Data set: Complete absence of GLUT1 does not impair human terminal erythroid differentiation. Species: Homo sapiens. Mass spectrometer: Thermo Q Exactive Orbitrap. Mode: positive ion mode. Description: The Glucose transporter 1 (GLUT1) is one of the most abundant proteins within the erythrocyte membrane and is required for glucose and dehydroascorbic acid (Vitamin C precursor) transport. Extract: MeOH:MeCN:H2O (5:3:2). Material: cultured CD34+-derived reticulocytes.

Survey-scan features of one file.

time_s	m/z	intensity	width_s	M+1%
237	89.0114	4.6e5	12	-
237	244.8670	3.7e5	8	-
237	89.5073	9.6e7	12	-
237	98.5125	2.4e7	16	0
237	68.9944	7.7e6	12	-
237	88.5098	6.4e6	12	-
237	97.9694	3.4e6	12	2
237	139.9633	1.7e6	12	-
237	110.5189	1.1e6	12	-
237	142.9591	6.6e5	12	-
237	99.0128	5.0e5	15	-
238	99.0142	1.7e6	15	-
238	114.9645	1.7e6	12	-
238	97.5150	1.6e6	16	-
238	155.9906	7.4e5	13	-
238	113.9640	6.9e7	11	2
238	154.9902	3.2e7	13	4
238	111.9688	4.2e6	13	-
238	90.0077	2.2e6	13	-
238	152.9949	2.0e6	13	-
238	159.9692	2.0e6	17	-
238	100.9326	4.4e5	12	-
238	197.0008	2.5e5	12	-
238	114.9613	3.2e5	11	-
239	69.4961	3.4e5	10	-
239	116.9722	7.1e5	15	-
239	122.9644	6.7e5	2	-
239	264.8727	6.2e5	10	-
239	69.9946	4.5e5	4	-
240	140.9617	4.5e5	6	-
240	141.9586	2.7e7	10	3
240	89.0090	1.2e6	20	-
240	154.9669	7.8e5	24	-
240	91.0094	5.4e5	6	-
240	96.5153	4.6e5	14	-
240	92.0069	2.8e5	5	-
240	305.8993	2.7e5	9	-
241	77.9996	7.1e6	14	-
241	78.9998	4.6e5	4	-
241	103.9561	3.5e5	13	-
241	78.5012	3.2e5	9	-
241	87.5102	3.0e5	19	-
241	115.9644	3.2e6	18	-
241	144.9822	2.3e6	12	-
241	131.9744	2.3e6	14	-
241	87.0048	2.0e6	32	-
241	112.9673	9.6e5	9	-
241	146.9804	9.6e5	14	-
241	77.0020	4.7e5	11	-
241	87.0813	3.8e5	8	-
242	126.9722	1.8e6	13	-
242	125.9644	6.4e5	14	-
242	149.9404	3.6e5	20	-
242	112.5201	2.6e5	2	-
243	116.9723	8.0e5	10	-
243	155.9743	6.0e5	20	-
243	167.9986	5.0e5	12	-
243	130.9666	4.5e5	5	-
243	140.9618	4.3e5	7	-
243	193.9300	3.4e5	26	-
243	121.9664	3.0e5	15	-
243	98.0142	3.6e5	13	-
243	110.5222	3.4e6	3	-
244	89.5073	4.7e7	4	-
245	68.9944	3.6e6	4	-
246	91.0093	2.6e5	5	-
246	171.9929	3.4e5	13	-
247	72.9380	8.3e5	4	-
249	158.9614	2.6e6	26	3
249	118.0866	1.3e6	22	-
249	110.5222	1.1e6	4	-
249	130.9665	8.9e5	28	-
249	186.9562	7.1e5	24	-
249	199.9879	3.6e5	14	-
250	140.0820	3.0e5	2	-
251	113.9640	1.9e7	6	-
251	72.9380	5.3e5	11	-
251	117.9599	4.6e5	8	-
251	114.9718	3.3e5	28	-
252	89.5074	1.4e7	5	-
252	110.0205	7.6e6	4	-
252	77.9995	2.3e6	8	-
252	91.5054	6.3e5	5	-
252	112.0184	5.5e5	5	-
252	109.0229	4.8e5	4	-
252	141.9585	8.0e6	15	-
260	115.9644	5.2e5	4	-
